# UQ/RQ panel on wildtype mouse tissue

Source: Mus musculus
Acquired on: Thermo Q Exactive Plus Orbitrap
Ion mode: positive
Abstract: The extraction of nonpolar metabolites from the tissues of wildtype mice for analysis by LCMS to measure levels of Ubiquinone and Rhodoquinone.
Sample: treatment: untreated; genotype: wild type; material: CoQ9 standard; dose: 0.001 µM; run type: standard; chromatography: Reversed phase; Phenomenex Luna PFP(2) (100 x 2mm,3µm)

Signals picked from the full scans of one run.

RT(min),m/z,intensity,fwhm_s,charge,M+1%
4.85,641.6,1.0e4,5,-,-
4.85,694.6,1.0e4,6,-,-
4.86,949.7,6.8e4,4,1,67
4.86,611.6,4.7e4,4,-,-
4.86,857.7,2.8e4,24,-,-
4.86,842.7,2.6e4,22,1,84
4.86,965.7,2.2e4,9,1,52
4.86,928.7,2.1e4,20,-,-
4.86,730.7,2.0e4,4,-,-
4.86,609.6,1.7e4,12,-,-
4.86,729.6,1.5e4,4,-,-
4.86,797.6,1.3e4,9,-,-
4.86,862.7,1.2e4,4,-,-
4.86,677.6,9.8e3,2,-,-
4.86,763.7,9.4e3,4,-,-
4.87,766.5,2.3e4,11,-,-
4.87,642.5,2.2e4,79,-,-
4.87,847.6,1.9e4,6,-,-
4.87,713.6,1.4e4,12,1,67
4.87,864.8,1.2e4,6,-,-
4.88,801.6,1.7e4,10,-,-
4.88,804.7,1.4e4,6,-,-
4.88,753.6,1.4e4,10,-,-
4.88,668.6,1.3e4,4,-,-
4.89,601.5,2.1e4,7,-,-
4.89,762.7,1.9e4,8,-,-
4.89,704.5,1.1e4,15,-,-
4.89,662.7,1.1e4,7,-,-
4.89,880.8,9.8e3,12,-,-
4.90,602.6,6.2e4,3,-,-
4.90,696.6,1.2e4,16,-,-
4.90,626.6,9.1e3,6,-,-
4.91,800.6,1.2e4,11,-,-
4.91,618.6,1.2e4,4,-,-
4.91,802.6,1.1e4,3,-,-
4.91,641.6,1.0e4,3,-,-
4.92,638.7,5.9e4,5,1,45
4.92,963.7,4.1e4,4,1,61
4.92,958.8,3.8e4,4,1,74
4.92,986.8,1.9e4,4,1,83
4.92,820.7,1.7e4,10,-,-
4.92,979.7,1.3e4,4,-,-
4.92,798.7,1.1e4,5,-,-
4.93,628.6,3.9e4,5,1,48
4.93,686.6,2.9e4,4,1,49
4.93,646.8,1.6e4,12,-,-
4.93,783.6,1.5e4,9,-,-
4.93,862.7,1.4e4,11,-,-
4.93,606.5,9.3e3,6,-,-
4.94,660.6,6.8e4,4,1,50
4.94,834.7,1.5e4,9,-,-
4.94,860.7,1.1e4,14,-,-
4.95,607.5,4.4e4,6,1,31
4.95,924.8,3.1e4,48,-,-
4.95,864.3,1.8e4,3,-,-
4.95,633.4,1.7e4,4,-,-
4.95,692.6,1.4e4,10,-,-
4.96,652.6,3.9e4,7,-,-
4.96,925.7,3.8e4,48,-,-
4.96,665.6,3.3e4,5,1,61
4.96,865.3,1.7e4,2,-,-
4.96,890.8,1.6e4,33,-,-
4.96,852.7,1.6e4,26,1,86
4.96,656.5,1.6e4,6,-,-
4.96,878.8,1.4e4,19,-,-
4.96,617.5,1.3e4,23,-,-
4.97,718.4,6.8e4,3,1,16
4.97,647.2,6.5e4,2,-,-
4.97,633.1,5.5e4,2,-,-
4.97,628.5,3.0e4,16,-,-
4.97,785.5,2.6e4,10,-,-
4.97,839.7,2.5e4,28,-,-
4.97,818.6,2.1e4,4,-,-
4.97,848.8,1.3e4,9,-,-
4.97,736.7,1.1e4,12,-,-
4.98,819.6,2.1e4,6,-,-
4.98,688.5,2.1e4,17,-,-
4.98,902.7,2.0e4,27,-,-
4.98,797.6,1.9e4,2,-,-
4.98,825.6,1.6e4,9,-,-
4.98,877.7,1.5e4,6,-,-
4.98,900.8,1.5e4,6,-,-
4.98,904.7,1.5e4,18,-,-
4.98,757.6,1.4e4,11,-,-
4.98,698.7,1.3e4,18,-,-
4.98,768.6,1.2e4,10,-,-
4.98,803.6,1.2e4,15,-,-
4.98,662.7,1.0e4,6,-,-
4.99,943.7,2.4e4,31,-,-
4.99,777.6,2.3e4,10,-,-
4.99,699.5,2.0e4,15,-,-
4.99,638.2,1.9e4,3,-,-
4.99,783.6,1.8e4,8,-,-
4.99,646.5,1.4e4,11,-,-
5.00,914.7,4.3e4,101,-,-
5.00,729.4,3.5e4,6,1,55
5.00,600.6,2.6e4,16,1,45
5.00,617.6,2.5e4,3,-,-
5.00,773.6,2.4e4,4,-,-
5.00,655.5,2.3e4,76,-,-
